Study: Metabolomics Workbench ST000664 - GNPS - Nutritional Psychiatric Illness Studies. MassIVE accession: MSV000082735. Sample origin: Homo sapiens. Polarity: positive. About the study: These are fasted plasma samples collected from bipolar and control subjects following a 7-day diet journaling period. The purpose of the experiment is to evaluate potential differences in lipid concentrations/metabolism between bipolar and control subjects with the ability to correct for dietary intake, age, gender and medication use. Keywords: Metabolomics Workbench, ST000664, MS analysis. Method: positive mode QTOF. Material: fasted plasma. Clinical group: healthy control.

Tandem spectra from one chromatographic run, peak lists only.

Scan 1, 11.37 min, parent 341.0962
                mz Relative intensity
           59.0655                  8
           59.0786                  5
           98.9888                  3
          152.0636                  9
          153.0721                 11
          165.0753                 14
          167.0796                  4
          171.0555                 23
          196.0320                  4
          228.0887                  9
          229.0339                  9
          236.9451                  7
          251.0773                  7
          259.0656                100
          280.9505                  8

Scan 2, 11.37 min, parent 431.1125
                mz Relative intensity
          116.9679                 16
          134.9778                  3
          195.0359                 64
          237.0832                100
          431.1130                  8

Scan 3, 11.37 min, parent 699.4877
                mz Relative intensity
          120.9675                  2
          195.0294                  2
          370.3530                  2
          447.2347                  2
          536.8715                  2
          579.4970                  1
          579.5084                  2
          579.5382                 20
          601.5165                 28
          697.2662                  1
          699.4939                100

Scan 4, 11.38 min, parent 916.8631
                mz Relative intensity
           59.0617                  3
          261.2198                  2
          313.2725                  2
          369.3532                  4
          487.4452                  2
          488.4178                  2
          573.4882                  3
          575.4931                  5
          577.5282                  3
          601.5123                  5
          611.8781                  2
          612.8593                  2
          612.8876                 12
          613.8774                  4
          615.5545                  4
          617.5619                 14
          617.5909                 14
          619.5961                 35
          619.6497                  4
          621.6176                 18
          643.5964                 40
          643.6277                  7
          645.5892                  6
          645.6177                 15
          671.6207                  3
          752.5806                  2
          812.6474                  3
          821.4903                  3
          839.4729                  5
          839.5179                  2
          881.7355                  2
          881.8026                  8
          899.8052                  2
          899.8484                 18
          913.9435                  5
          916.8598                100

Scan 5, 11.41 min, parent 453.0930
                mz Relative intensity
          217.0186                 34
          259.0656                100
          453.0914                 30

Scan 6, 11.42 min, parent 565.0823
                mz Relative intensity
          195.0354                 23
          310.9953                  5
          329.0110                 14
          371.0553                100
          565.0820                  9

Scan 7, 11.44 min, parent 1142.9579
                mz Relative intensity
          429.3722                100
          445.3643                 12
         1125.9426                  8

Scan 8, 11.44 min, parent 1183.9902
                mz Relative intensity
          429.3722                 90
          445.3655                 29
         1183.9908                100

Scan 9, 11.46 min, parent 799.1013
                mz Relative intensity
          217.0179                 59
          393.0352                  3
          411.0466                100
          587.0621                  4
          605.0737                 37
          799.1025                 21

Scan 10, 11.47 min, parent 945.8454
                mz Relative intensity
           59.0631                  1
          195.0353                  1
          367.3354                  2
          368.3385                  2
          369.3513                  7
          370.3594                  5
          559.4823                  1
          560.4828                  1
          576.5015                  1
          603.5359                  1
          604.5462                  3
          623.5747                  8
          624.5217                  1
          624.5754                 16
          645.6187                  8
          646.5576                  2
          646.6165                 16
          647.5669                  5
          647.6293                  2
          648.5530                  3
          648.5822                 11
          650.6385                  1
          672.5946                  1
          672.6204                  2
          672.6526                  2
          673.6118                  3
          674.6698                  2
          780.5502                  1
          885.5563                  1
          885.8430                  1
          928.8141                  2
          928.8591                  2
          928.8942                  2
          942.7371                  1
          942.8086                  1
          945.8460                100

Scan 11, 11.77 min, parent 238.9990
                mz Relative intensity
           59.0529                  5
           77.0402                  5
           80.9487                  7
           88.9399                  4
           89.0595                  3
           91.0567                  2
          105.0341                 19
          105.0694                  2
          114.9545                  2
          116.9685                 59
          117.9716                 22
          118.9767                  3
          121.0016                  2
          123.0519                  2
          134.9784                  4
          136.9318                  2
          163.0767                 34
          180.9761                 13
          181.0085                  2
          181.0588                  3
          195.0415                  8
          196.0407                 23
          197.0406                 50
          222.1473                  5
          238.9994                100

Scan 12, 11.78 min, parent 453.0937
                mz Relative intensity
          217.0177                 30
          259.0641                100
          453.0934                 27

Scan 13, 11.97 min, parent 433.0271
                mz Relative intensity
          116.9682                  6
          186.9965                  4
          195.0364                 26
          196.0413                  8
          197.0415                  9
          217.0182                 16
          237.0840                 10
          238.0866                 13
          239.0003                100
          239.0885                 23
          263.0549                  6
          268.9971                  7
          314.9874                 11
          345.0570                  7
          372.8668                  6
          372.9426                  8
          433.0311                 48

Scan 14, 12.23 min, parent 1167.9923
                mz Relative intensity
          429.3715                100
          445.3672                 33
          503.4192                  4
         1167.9969                 78

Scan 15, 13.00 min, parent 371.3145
                mz Relative intensity
           59.0631                 18
          116.9683                 49
          134.9780                  5
          184.8555                  5
          195.0360                100
          268.2628                  3
          268.9499                 11
          310.9963                 12
          329.0063                 25
          353.0451                  9
          354.3681                  3
          371.3198                  7

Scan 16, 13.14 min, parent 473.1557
                mz Relative intensity
          116.9685                 17
          134.9788                  4
          195.0361                 80
          237.0832                100
          279.0941                 12
          412.9693                  3
          413.2675                  3
          473.1600                 18

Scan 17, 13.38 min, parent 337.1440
                mz Relative intensity
           59.0630                 32
          116.9690                 10
          126.0911                  5
          143.1177                  7
          174.9217                  3
          195.0384                 15
          196.0333                 10
          201.0477                 24
          216.9514                 10
          217.0154                  6
          232.9726                  5
          237.0824                 11
          238.0867                 11
          238.1038                  3
          254.9796                 12
          276.9547                  5
          276.9881                  3
          277.0224                  9
          277.1105                  4
          279.0940                100
          295.0379                  7
          337.1468                 40

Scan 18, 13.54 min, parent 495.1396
                mz Relative intensity
          217.0177                 14
          238.9976                  6
          259.0649                100
          301.0775                 13
          301.1404                  5
          374.9235                  3
          374.9443                  8
          390.9693                  5
          412.9667                  6
          413.2692                 12
          435.0291                  6
          495.1380                 34

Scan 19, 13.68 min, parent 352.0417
                mz Relative intensity
          146.8725                 22
          148.8889                 23
          195.0353                  4
          232.9175                  3
          232.9827                100
          250.9937                 16
          291.9587                  7
          291.9935                  4
          292.0225                  4
          293.0051                 73
          311.0177                 12
          335.2638                  3
          352.0421                 16

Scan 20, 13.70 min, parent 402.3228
                mz Relative intensity
           59.0635                 21
           88.0782                 19
          156.9645                 13
          174.9742                 22
          195.0388                 42
          214.9565                 20
          217.0203                 18
          237.9708                 58
          238.9986                 15
          254.9745                 14
          256.9658                 66
          257.0079                 28
          259.0717                 34
          259.9554                 12
          280.9287                 13
          281.9619                 34
          283.2544                 25
          297.9721                 18
          299.0860                 13
          307.1750                 12
          339.1608                 28
          339.9786                 14
          341.1076                 14
          341.9439                100
          341.9762                 29
          342.0958                 44
          342.9503                 14
          342.9843                 16
          344.0787                 16
          344.1047                 16
          359.9510                 20
          367.3170                 53
          384.3222                 13
          385.2440                 13
          385.2963                 65
          385.3239                 67

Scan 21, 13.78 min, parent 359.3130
                mz Relative intensity
           80.9507                  5
          123.0908                  5
          136.9236                  5
          178.9665                  5
          185.0125                  4
          195.0398                  5
          196.9776                  6
          198.8987                  4
          214.9547                  4
          217.0193                 54
          227.0622                  7
          238.9184                  5
          238.9986                 92
          240.9838                  4
          254.9209                  5
          254.9743                  5
          257.9653                 10
          257.9817                  4
          262.9817                  5
          267.2672                  8
          285.2854                  6
          296.9605                  6
          298.9601                 21
          299.0119                 36
          299.0490                  5
          299.0760                  4
          299.1033                  5
          299.1991                  7
          301.0800                  5
          303.1688                  4
          315.0283                  6
          316.9562                  6
          341.0995                  8
          341.3051                 23
          342.0963                100
          359.3174                 15

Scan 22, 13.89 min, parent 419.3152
                mz Relative intensity
           57.0726                  6
           59.0633                  3
           71.0870                 17
           85.1028                 10
          116.9692                  5
          121.0284                  2
          127.1480                 12
          149.0235                 76
          167.0322                  4
          195.0365                 24
          217.0178                  7
          225.1064                  3
          225.1278                  2
          232.9736                  8
          237.0863                  5
          238.9185                  3
          239.0012                  6
          254.9834                  4
          256.9777                  7
          257.0018                  2
          275.1646                 17
          293.1734                  8
          298.9495                  6
          299.0132                 11
          314.9290                  3
          314.9846                 63
          332.9865                  9
          340.9426                  3
          358.9517                  8
          358.9905                  3
          359.0155                  8
          359.0548                  3
          384.2901                  5
          384.3200                 17
          402.3400                 10
          419.3115                100

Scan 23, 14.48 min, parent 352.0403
                mz Relative intensity
          146.8737                 18
          148.8892                 25
          195.0347                  4
          232.9201                  5
          232.9827                100
          250.9929                 18
          292.0219                  8
          293.0044                 62
          311.0124                 12
          335.2880                  3
          352.0411                 19

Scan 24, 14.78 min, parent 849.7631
                mz Relative intensity
           59.0635                  2
          549.4880                  4
          550.4902                  8
          551.5030                  2
          552.5082                  3
          575.4980                  3
          576.5030                 10
          577.5134                  2
          577.5388                  1
          578.5223                  5
          603.5313                  1
          604.5513                  1
          789.9385                  1
          832.7133                  1
          849.7644                100

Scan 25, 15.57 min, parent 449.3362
                mz Relative intensity
           59.0632                 66
          116.9694                  3
          195.0361                 17
          196.0378                  4
          197.0370                  4
          217.0187                  3
          232.9838                  8
          239.0006                  3
          253.0857                  3
          254.0894                  4
          254.9927                  2
          255.0940                  4
          255.1153                  3
          255.1834                  2
          272.9747                  3
          293.0052                  5
          328.9563                  4
          329.0238                  4
          344.9883                  4
          361.0293                  4
          368.3453                  3
          387.0770                  4
          388.9472                  3
          388.9664                  2
          388.9872                  8
          389.0365                  3
          405.0115                  3
          405.0381                  3
          449.3406                100

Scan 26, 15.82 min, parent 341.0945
                mz Relative intensity
           59.0626                  4
          152.0624                  4
          171.0560                  9
          217.0186                  7
          221.0070                  5
          229.0405                  4
          236.9423                  3
          259.0656                100
          280.9340                  5
          281.0296                  5
          314.0956                  4

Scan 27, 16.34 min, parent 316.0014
                mz Relative intensity
           81.0717                  3
           83.0877                  3
           95.0866                  3
           98.9756                 18
          105.0279                  4
          111.1172                  3
          135.9654                  4
          147.1141                  4
          195.9594                  6
          217.0203                  6
          245.2236                 10
          255.9523                  5
          255.9986                  3
          256.9642                100
          257.2514                 11
          257.9715                  4
          263.2354                 14
          274.9741                 12
          281.2477                 53
          299.1853                  3
          299.2258                  6
          299.2603                 28
          315.9995                 14

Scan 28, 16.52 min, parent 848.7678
                mz Relative intensity
           59.0642                  1
          184.0844                  1
          311.2668                  1
          313.2712                  1
          448.9960                  2
          471.0617                  2
          549.4825                 21
          551.4948                 14
          563.4912                  1
          563.5143                  1
          575.5020                 33
          576.4764                  1
          577.5168                 18
          589.5076                  1
          603.4953                  1
          603.5378                  3
          640.9370                  1
          654.5213                  1
          659.7781                  2
          684.8347                  1
          684.8993                  1
          723.3298                  3
          744.4523                  1
          744.9946                  1
          786.8439                  1
          788.6693                  2
          788.8544                  2
          788.9475                  1
          789.0735                  2
          789.1243                  2
          790.5821                  1
          790.6127                  2
          830.8067                  1
          831.7519                  1
          846.0230                  2
          848.7585                100

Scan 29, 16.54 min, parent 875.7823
                mz Relative intensity
           59.0637                  1
          195.0386                  1
          263.2415                  1
          573.4983                  2
          575.4993                 10
          576.5043                 20
          577.5117                  9
          578.5178                 16
          601.5082                  6
          601.5402                  2
          602.5230                 18
          603.5249                  3
          604.5126                  2
          604.5433                  3
          667.7803                  2
          679.8448                  1
          681.5534                  3
          681.5775                  1
          690.6658                  1
          703.5362                  1
          719.5205                  3
          815.3557                  2
          815.7973                  2
          815.8864                  7
          815.9767                  1
          816.0316                  1
          816.0714                  1
          817.6053                  3
          817.6748                  1
          840.6312                  1
          857.9340                  1
          858.6080                  2
          858.7539                  3
          858.7834                  1
          872.9482                  1
          875.7844                100

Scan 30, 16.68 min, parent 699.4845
                mz Relative intensity
          579.5290                 18
          601.5172                 24
          699.4918                100

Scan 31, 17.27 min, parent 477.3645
                mz Relative intensity
           59.0635                 78
          105.0306                  6
          116.9690                  7
          195.0371                 54
          217.0170                 41
          223.0275                 16
          237.0874                 14
          254.8957                  8
          259.0627                 18
          261.0303                 12
          269.0302                 10
          283.2184                 25
          298.8918                 22
          303.0525                  7
          312.9454                  7
          312.9779                  9
          314.9184                  7
          314.9787                 33
          345.0957                 19
          356.9077                 16
          356.9369                 23
          356.9611                 11
          356.9984                 33
          372.9421                 22
          372.9958                 24
          398.9721                 12
          416.9414                  9
          416.9790                 68
          417.0556                100
          417.0875                  6
          417.1634                 10
          417.3498                  9
          419.2231                  9
          433.0584                  9
          442.3385                 15
          460.2803                 35

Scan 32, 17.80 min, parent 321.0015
                mz Relative intensity
           98.9762                  7
          104.9937                  4
          127.0858                  3
          154.9327                  4
          156.9696                  3
          157.0253                  8
          180.9759                  3
          200.9715                 34
          214.9587                  4
          217.0218                  7
          217.0812                  4
          218.9812                  9
          219.9850                  4
          238.2357                  3
          239.0008                100
          240.9920                  7
          260.9579                 11
          260.9890                  5
          261.0279                 18
          262.9844                  9
          278.9965                  4
          303.1223                  3
          304.2093                  4
          321.0034                 35

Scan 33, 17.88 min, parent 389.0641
                mz Relative intensity
          116.9688                 29
          134.9783                  5
          195.0366                100
          371.0544                 21
          389.0646                  7

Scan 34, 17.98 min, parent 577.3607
                mz Relative intensity
           89.0612                  4
          133.0870                  5
          195.0367                 36
          298.9591                  7
          308.8603                 13
          350.8667                  4
          350.8914                  6
          352.8577                  8
          374.9385                 44
          390.9692                  3
          391.0068                 11
          392.9460                  6
          394.8896                  5
          396.8761                  6
          412.9083                  4
          456.9397                100
          472.9773                 14
          473.0094                 16
          474.9520                  6
          491.0296                  5
          516.9532                 17
          516.9943                 10
          568.8505                 20
          577.3634                 63

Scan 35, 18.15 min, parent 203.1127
                mz Relative intensity
           82.9993                 94
          101.0095                100
          101.9743                  4
          102.9662                  5
          111.0050                 12
          119.0200                  9
          125.0705                  6
          143.0190                 30
          143.0552                 73
          155.0820                  5
          161.0315                  5
          161.0665                 15
          167.0810                  7
          185.0920                  7
          186.1137                  3
          203.1107                 24

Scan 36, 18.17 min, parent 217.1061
                mz Relative intensity
           54.9885                  7
           71.9530                  4
           97.9930                  8
           98.9765                100
          114.9178                 15
          116.9909                  4
          156.9314                  4
          157.0154                 21
          158.0120                 34
          174.9354                  4
          174.9520                  4
          175.0327                  4
          176.0253                  4
          217.1070                 17

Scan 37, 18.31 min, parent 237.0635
                mz Relative intensity
           88.9381                  6
           98.9764                 25
          114.9534                  5
          116.9684                100
          134.9798                  8
          158.9961                 14
          159.0332                  8
          195.0368                 83
          219.0565                  3

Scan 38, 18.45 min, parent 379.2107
                mz Relative intensity
          149.0238                  3
          154.9330                  9
          172.9435                  9
          196.9436                 11
          214.9547                100
          216.9523                  4
          232.9667                  7
          256.9661                 22
          257.0011                 13
          257.9695                  6
          258.9641                 39
          275.0118                  7
          276.9720                  5
          318.9991                 10

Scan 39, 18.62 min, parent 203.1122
                mz Relative intensity
           82.9991                 98
          101.0094                100
          101.9722                  3
          102.9674                  3
          111.0049                 10
          119.0195                  9
          125.0267                  3
          125.0713                  8
          143.0191                 33
          143.0360                  8
          143.0550                 65
          155.0814                  5
          161.0279                  8
          161.0660                 17
          162.0072                  6
          167.0837                  7
          185.0913                  7
          203.1121                 24
